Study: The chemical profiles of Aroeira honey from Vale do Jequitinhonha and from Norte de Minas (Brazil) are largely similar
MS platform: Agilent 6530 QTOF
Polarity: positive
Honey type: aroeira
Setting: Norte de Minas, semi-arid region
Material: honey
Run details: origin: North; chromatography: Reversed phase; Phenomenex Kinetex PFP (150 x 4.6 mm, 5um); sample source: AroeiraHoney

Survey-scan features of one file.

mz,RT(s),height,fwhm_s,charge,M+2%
311.074,149,3.9e3,4,-,-
489.100,149,3.9e3,4,-,-
155.026,149,3.8e3,9,-,-
183.064,149,3.0e3,6,-,-
167.031,149,2.1e3,4,-,-
758.233,149,2.0e3,5,1,-
597.189,149,2.0e3,4,-,-
152.986,149,1.9e3,8,-,-
596.675,149,1.6e3,3,-,-
345.105,149,1.5e3,10,-,-
920.279,149,1.4e3,7,-,-
506.138,149,1.4e3,3,-,-
113.069,149,1.3e3,6,-,-
140.985,149,1.3e3,4,-,-
238.071,149,1.2e3,5,-,-
828.296,149,1.2e3,7,-,-
159.076,149,1.1e3,5,-,-
157.011,149,1.1e3,4,-,-
759.235,149,1.0e3,5,-,-
119.050,149,4.7e3,4,-,-
259.083,149,4.3e3,6,-,-
243.086,149,3.6e3,4,-,-
189.055,149,3.5e3,5,-,-
161.061,149,3.2e3,7,-,-
291.040,149,3.1e3,5,-,-
179.070,149,3.1e3,6,-,-
686.203,149,3.0e3,5,2,-
137.022,149,2.9e3,6,-,-
365.060,149,2.6e3,4,-,-
613.196,149,2.5e3,5,-,-
361.083,149,2.5e3,5,-,-
351.107,149,2.4e3,4,-,-
630.223,149,1.9e3,5,-,-
125.061,149,1.9e3,6,-,-
217.049,149,1.8e3,5,-,-
405.140,149,1.8e3,4,-,-
274.106,149,1.8e3,4,-,-
213.075,149,1.6e3,4,-,-
179.034,149,1.4e3,6,-,-
510.227,149,1.3e3,4,-,-
167.070,149,1.2e3,6,-,-
208.066,149,1.2e3,4,-,-
103.054,149,1.1e3,5,-,-
283.070,149,1.1e3,8,-,-
685.193,149,1.1e3,4,-,-
567.192,150,4.5e3,4,1,-
403.124,150,4.2e3,5,-,-
101.024,150,3.9e3,6,-,-
559.166,150,3.2e3,5,1,-
307.011,150,3.2e3,4,-,-
121.029,150,3.0e3,5,-,-
729.246,150,2.9e3,4,1,-
246.098,150,2.7e3,5,-,-
369.117,150,2.7e3,4,-,-
121.064,150,2.6e3,7,-,-
141.055,150,2.4e3,6,-,-
175.040,150,2.1e3,4,-,-
187.061,150,2.1e3,2,-,-
282.117,150,2.1e3,6,-,-
131.049,150,1.9e3,4,-,-
255.087,150,1.8e3,3,-,-
157.050,150,1.8e3,5,-,-
919.292,150,1.7e3,3,-,-
261.097,150,1.6e3,5,-,-
523.139,150,1.5e3,7,-,-
173.044,150,1.5e3,4,-,-
453.153,150,1.4e3,3,-,-
811.273,150,1.4e3,6,-,-
1063.337,150,1.3e3,5,1,-
136.049,150,1.3e3,4,-,-
105.070,150,1.3e3,6,-,-
153.055,150,4.3e3,6,-,-
180.087,150,4.1e3,11,-,-
901.283,150,2.8e3,4,1,-
113.024,150,2.8e3,8,-,-
797.231,150,1.9e3,7,-,-
143.033,150,1.8e3,8,-,-
565.178,150,1.7e3,6,-,-
243.020,150,1.4e3,4,-,-
435.017,150,1.1e3,4,-,-
666.245,151,4.0e3,7,1,-
117.055,151,2.6e3,6,-,-
126.056,151,2.0e3,9,-,-
151.075,151,1.5e3,4,-,-
721.221,151,1.3e3,5,-,-
194.053,151,1.1e3,5,-,-
205.089,151,1.1e3,5,-,-
144.066,151,2.8e3,15,-,-
421.134,151,1.6e3,6,-,-
617.170,151,1.2e3,4,-,-
687.177,152,4.5e3,6,1,-
471.182,152,2.7e3,6,-,-
653.190,152,2.5e3,8,-,-
849.236,152,1.5e3,5,-,-
243.089,152,1.3e3,4,-,-
168.068,152,1.2e3,7,-,-
1157.359,152,3.4e3,4,1,31
276.108,152,2.4e3,4,-,-
1319.416,152,2.2e3,4,-,-
1325.403,152,1.0e3,3,2,-
921.284,152,1.0e3,4,-,-
204.087,153,4.5e3,12,-,-
103.039,153,3.7e3,4,-,-
102.091,153,1.8e3,3,-,-
300.117,153,1.7e3,4,-,-
125.066,153,1.5e3,4,-,-
100.076,153,1.5e3,3,-,-
1091.333,153,1.3e3,6,2,-
1001.300,153,1.2e3,7,2,-
1481.461,153,1.1e3,3,-,-
1015.301,153,1.5e3,7,-,-
106.065,153,1.3e3,5,-,-
867.247,153,1.2e3,3,-,-
839.250,153,1.1e3,4,-,-
767.229,154,2.6e3,6,2,-
848.253,154,2.4e3,7,2,-
1010.303,154,2.1e3,6,2,-
234.135,154,2.0e3,4,-,-
775.215,154,1.6e3,5,2,-
306.119,154,1.4e3,10,-,-
296.134,154,1.3e3,5,-,-
937.272,154,1.3e3,6,-,-
1253.385,154,1.1e3,5,2,-
1262.384,154,1.1e3,5,2,-
678.213,154,1.1e3,5,-,-
244.066,154,4.5e3,3,-,-
397.043,154,4.3e3,4,-,-
185.043,154,4.2e3,4,-,-
310.097,154,4.1e3,4,-,-
606.187,154,3.5e3,3,2,-
522.204,154,3.4e3,6,-,-
871.250,154,2.0e3,6,-,-
289.053,154,1.9e3,4,-,-
929.280,154,1.9e3,6,2,-
371.087,154,1.9e3,4,-,-
597.185,154,1.8e3,5,-,-
577.108,154,1.8e3,3,-,-
530.155,154,1.8e3,3,-,-
294.119,154,1.7e3,9,-,-
300.121,154,1.6e3,6,-,-
525.663,154,1.6e3,10,-,-
280.055,154,1.5e3,3,-,-
723.187,154,1.3e3,4,-,-
119.048,154,1.3e3,4,-,-
271.043,154,1.3e3,3,-,-
244.943,154,1.1e3,4,-,-
938.285,155,4.3e3,6,2,-
686.203,155,3.8e3,6,2,-
739.158,155,3.7e3,4,-,-
622.170,155,3.4e3,4,2,-
259.040,155,2.9e3,4,-,-
301.143,155,2.7e3,2,-,-
370.584,155,2.2e3,4,-,-
486.183,155,2.2e3,16,-,-
853.256,155,2.1e3,10,-,-
445.121,155,1.9e3,3,-,-
1100.838,155,1.6e3,7,-,-
558.089,155,1.6e3,9,-,-
420.163,155,1.4e3,3,-,-
694.190,155,1.4e3,16,2,-
184.072,155,1.4e3,2,-,-
1092.343,155,1.1e3,5,-,-
308.131,155,1.1e3,4,-,-
1019.312,155,3.0e3,6,2,-
129.064,155,2.5e3,3,-,-
849.267,155,2.5e3,7,2,-
687.721,155,2.3e3,5,2,-
946.272,155,2.3e3,6,2,-
174.968,155,1.5e3,5,-,-
1181.362,155,1.4e3,6,2,-
241.030,155,1.4e3,2,-,-
856.243,155,1.4e3,6,-,-
214.108,155,1.2e3,5,-,-
1182.877,155,1.2e3,5,-,-
442.103,155,1.2e3,7,-,-
613.665,155,1.2e3,8,-,-
1173.367,155,1.0e3,3,-,-
865.247,156,3.7e3,8,1,-
416.167,156,2.7e3,4,-,-
1198.356,156,1.5e3,6,2,-
440.177,156,1.2e3,5,-,-
1352.417,156,1.2e3,5,1,-
866.746,156,1.1e3,7,-,-
1263.400,156,1.0e3,5,-,-
356.145,156,3.6e3,6,-,-
1190.370,156,2.7e3,7,2,-
1101.349,156,2.4e3,7,1,-
710.204,156,2.3e3,10,-,-
1100.336,156,2.0e3,7,-,-
1271.394,156,1.6e3,5,2,-
326.130,156,1.6e3,3,-,-
1027.298,156,1.5e3,6,2,-
1108.328,156,1.2e3,6,-,-
1013.316,157,4.4e3,8,1,-
1038.307,157,3.2e3,5,-,-
1117.832,157,2.8e3,6,2,-
184.067,157,1.8e3,4,-,-
1175.370,157,1.7e3,7,-,-
1182.372,157,1.4e3,7,-,-
235.164,158,1.9e3,2,-,-
